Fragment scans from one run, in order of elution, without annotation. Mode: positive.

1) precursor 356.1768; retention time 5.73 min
<mz_array>354.270 354.210 343.149 341.258 306.168 283.148 224.194 221.051 195.098 193.163 187.110 163.072 156.147 117.076 113.097 111.118 105.035 85.028</mz_array>
<intensity_array>65 71 49 66 37 62 34 35 45 38 45 100 43 38 43 46 38 37</intensity_array>

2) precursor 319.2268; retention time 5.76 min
<mz_array>319.223 317.255 317.208 317.174 302.210 301.221 283.904 282.137 260.090 243.092 237.150 215.168 208.102 203.081 136.930 126.100 122.107 81.069</mz_array>
<intensity_array>100 5 8 6 7 12 5 6 4 5 4 7 5 5 10 4 5 5</intensity_array>

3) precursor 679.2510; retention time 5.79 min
<mz_array>677.336 367.143 366.140 365.137 338.108 337.105</mz_array>
<intensity_array>4 5 16 73 20 100</intensity_array>

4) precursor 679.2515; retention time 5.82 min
<mz_array>367.137 366.141 365.136 339.112 338.109 337.104</mz_array>
<intensity_array>3 14 81 3 27 100</intensity_array>

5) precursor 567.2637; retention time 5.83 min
<mz_array>567.266 565.374 565.316 539.264 522.229 495.238 467.254 383.249 381.229 365.137 365.111 337.102 327.195 279.233 254.170 249.205 167.074 149.059</mz_array>
<intensity_array>100 60 31 13 11 16 12 13 11 18 13 19 12 16 12 11 15 18</intensity_array>

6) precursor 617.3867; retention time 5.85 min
<mz_array>617.384 615.300 526.346 525.344 519.249 516.774 363.277 349.202 337.091 317.178 286.215 285.216 277.083 233.036 229.130 203.128 181.124 87.042</mz_array>
<intensity_array>100 7 5 7 5 7 5 8 9 5 5 5 10 5 5 6 8 22</intensity_array>

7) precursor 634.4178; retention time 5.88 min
<mz_array>631.430 631.355 617.421 616.399 474.371 472.372 455.366 454.352 436.347 365.138 338.107 337.103 335.223 319.218 172.098 154.087 142.087 136.075</mz_array>
<intensity_array>9 13 9 11 10 12 23 100 11 25 13 58 10 11 10 45 33 8</intensity_array>

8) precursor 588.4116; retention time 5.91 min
<mz_array>588.412 586.461 586.418 586.386 585.871 585.370 560.424 553.342 493.347 438.238 337.094 318.215 317.207 243.287 242.284 231.137 227.124 150.075</mz_array>
<intensity_array>100 21 17 16 14 18 18 16 13 19 14 17 42 26 68 14 14 13</intensity_array>

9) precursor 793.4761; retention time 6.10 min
<mz_array>793.477 791.495 791.432 791.002 790.479 789.531 783.481 755.816 463.244 371.167 191.105 177.111 175.092 133.086 133.047 89.059 80.055 79.020</mz_array>
<intensity_array>100 55 4 29 4 5 3 3 4 4 3 12 4 10 4 10 4 3</intensity_array>

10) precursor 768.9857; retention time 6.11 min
<mz_array>768.985 766.915 766.503 765.479 765.426 760.969 760.482 758.496 757.996 451.239 407.207 291.232 247.208 221.143 177.114 133.084 89.060 87.041</mz_array>
<intensity_array>100 9 25 12 14 8 13 9 14 11 11 12 12 14 22 13 25 10</intensity_array>

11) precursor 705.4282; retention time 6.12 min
<mz_array>705.423 703.444 702.947 702.400 694.419 407.206 366.138 365.137 360.298 359.295 291.234 265.165 247.207 221.137 177.112 133.086 121.067 89.060</mz_array>
<intensity_array>100 26 44 3 5 4 6 27 5 10 4 6 5 5 8 9 4 5</intensity_array>

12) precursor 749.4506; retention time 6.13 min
<mz_array>749.451 747.475 746.970 360.298 359.295 341.282 323.269 249.190 221.143 209.152 195.139 181.123 177.167 163.149 149.133 135.117 133.087 89.060</mz_array>
<intensity_array>79 29 21 9 100 10 6 5 6 4 5 4 8 6 9 6 6 8</intensity_array>

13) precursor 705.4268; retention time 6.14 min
<mz_array>705.425 703.450 702.948 702.387 695.441 694.929 399.259 366.137 365.135 360.297 359.295 337.107 247.206 177.114 166.092 133.086 121.066 89.059</mz_array>
<intensity_array>100 32 36 2 2 3 4 2 12 2 8 2 4 5 3 13 3 4</intensity_array>

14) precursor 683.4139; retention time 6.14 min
<mz_array>683.411 681.437 680.929 672.924 672.426 366.138 365.140 337.104 291.230 265.167 247.205 232.125 221.137 177.117 133.084 121.065 89.059 85.102</mz_array>
<intensity_array>100 26 44 7 5 10 8 15 4 4 6 3 3 4 12 3 4 3</intensity_array>

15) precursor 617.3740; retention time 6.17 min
<mz_array>617.373 615.395 614.897 606.883 606.379 419.227 407.208 338.105 337.105 321.239 319.225 291.230 276.158 248.209 233.072 177.113 133.085 89.060</mz_array>
<intensity_array>100 23 22 5 10 2 4 10 46 3 8 3 5 2 2 3 11 5</intensity_array>

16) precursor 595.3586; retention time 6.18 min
<mz_array>595.357 593.378 592.872 592.347 584.366 319.225 297.166 254.145 221.137 199.096 177.111 170.093 166.092 165.091 144.077 133.084 89.061 85.102</mz_array>
<intensity_array>100 18 14 7 6 6 3 6 7 4 10 3 3 7 3 10 6 7</intensity_array>

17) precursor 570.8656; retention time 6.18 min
<mz_array>570.862 569.224 568.225 563.354 562.863 562.349 559.874 499.772 499.281 369.203 265.162 254.142 210.117 177.112 144.078 133.087 121.065 89.059</mz_array>
<intensity_array>43 19 100 21 30 33 17 14 14 15 16 14 17 31 16 32 35 16</intensity_array>

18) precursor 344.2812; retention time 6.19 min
<mz_array>342.269 327.273 326.269 280.260 251.241 233.221 203.245 164.082 163.152 163.076 125.133 121.098 111.117 106.031 105.033 95.084 79.053 76.040</mz_array>
<intensity_array>9 13 31 4 6 4 4 11 4 100 4 5 5 5 39 5 6 19</intensity_array>

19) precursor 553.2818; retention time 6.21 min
<mz_array>553.282 551.410 551.334 535.273 525.283 510.268 509.261 465.230 453.266 452.262 437.233 435.233 421.197 410.243 409.240 393.203 379.192 133.085</mz_array>
<intensity_array>100 2 26 2 2 3 7 4 2 2 2 2 4 3 3 3 3 3</intensity_array>

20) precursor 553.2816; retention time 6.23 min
<mz_array>553.281 551.404 551.330 525.275 510.260 509.277 479.254 466.225 465.227 452.262 421.202 419.221 407.194 393.204 379.198 227.128 177.112 113.063</mz_array>
<intensity_array>100 4 23 4 4 4 3 5 6 4 6 4 6 4 4 3 3 5</intensity_array>

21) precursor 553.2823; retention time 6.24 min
<mz_array>553.280 551.335 535.274 525.285 510.258 509.250 481.263 465.230 453.257 437.233 435.214 422.211 421.210 410.239 409.231 407.215 407.189 379.197</mz_array>
<intensity_array>100 13 3 3 3 5 4 3 4 5 3 3 5 3 3 3 3 4</intensity_array>

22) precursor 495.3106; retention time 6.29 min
<mz_array>495.314 493.357 480.353 397.260 395.228 353.193 305.280 283.176 229.048 199.124 177.115 173.020 165.163 155.011 113.131 109.100 98.985 89.062</mz_array>
<intensity_array>69 16 13 16 20 12 16 15 95 22 18 27 17 100 17 21 34 20</intensity_array>

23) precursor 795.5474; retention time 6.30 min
<mz_array>795.547 793.538 792.491 791.580 791.534 780.812 655.438 616.473 501.361 499.377 495.295 481.338 449.256 338.107 337.105 299.167 237.134 173.110</mz_array>
<intensity_array>100 9 2 2 3 2 2 2 2 2 2 2 2 2 7 1 1 2</intensity_array>

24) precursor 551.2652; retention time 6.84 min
<mz_array>551.264 549.372 548.366 523.282 509.252 508.246 463.219 451.246 450.245 449.190 435.213 421.206 409.236 371.227 337.103 177.114 133.087 89.060</mz_array>
<intensity_array>100 12 5 5 4 3 5 3 4 2 6 5 3 4 3 3 5 3</intensity_array>

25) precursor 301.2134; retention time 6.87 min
<mz_array>301.216 299.355 299.238 283.260 273.166 243.193 241.136 231.139 204.998 161.067 123.120 111.119 99.047 95.087 90.023 89.021 81.074</mz_array>
<intensity_array>100 3 4 11 4 4 3 4 4 7 5 4 4 4 5 4 4</intensity_array>

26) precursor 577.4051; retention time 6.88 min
<mz_array>575.414 398.352 397.348</mz_array>
<intensity_array>100 8 34</intensity_array>

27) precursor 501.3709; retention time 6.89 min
<mz_array>501.376 499.374 498.372 498.314</mz_array>
<intensity_array>100 53 3 2</intensity_array>

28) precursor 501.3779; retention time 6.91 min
<mz_array>501.378 499.374 499.266 498.426 493.867 493.432 493.351 443.335 396.240 304.157 224.895 201.163 177.792 173.027 165.114 147.122 145.999 115.077</mz_array>
<intensity_array>100 28 2 1 1 1 1 2 1 1 2 1 2 2 1 1 1 1</intensity_array>

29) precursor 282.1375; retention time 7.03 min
<mz_array>269.178 264.121 259.131 253.137 252.127 242.127 230.128 230.096 229.122 223.119 222.115 213.134 208.043 181.124 150.029 148.058 145.103 123.112</mz_array>
<intensity_array>10 15 17 11 100 9 11 11 11 9 17 11 9 17 11 8 11 11</intensity_array>

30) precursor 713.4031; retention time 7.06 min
<mz_array>713.396 711.499 693.525 617.435 616.430 615.424 615.333 598.436 521.348 403.283 399.211 369.300 365.132 338.102 337.105 240.133 233.179 173.132</mz_array>
<intensity_array>8 9 11 13 23 100 11 8 13 11 10 10 8 13 25 8 12 11</intensity_array>

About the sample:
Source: Homo sapiens
Acquired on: maXis
Sample: material: feces
Data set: Danone fermentation study
Repository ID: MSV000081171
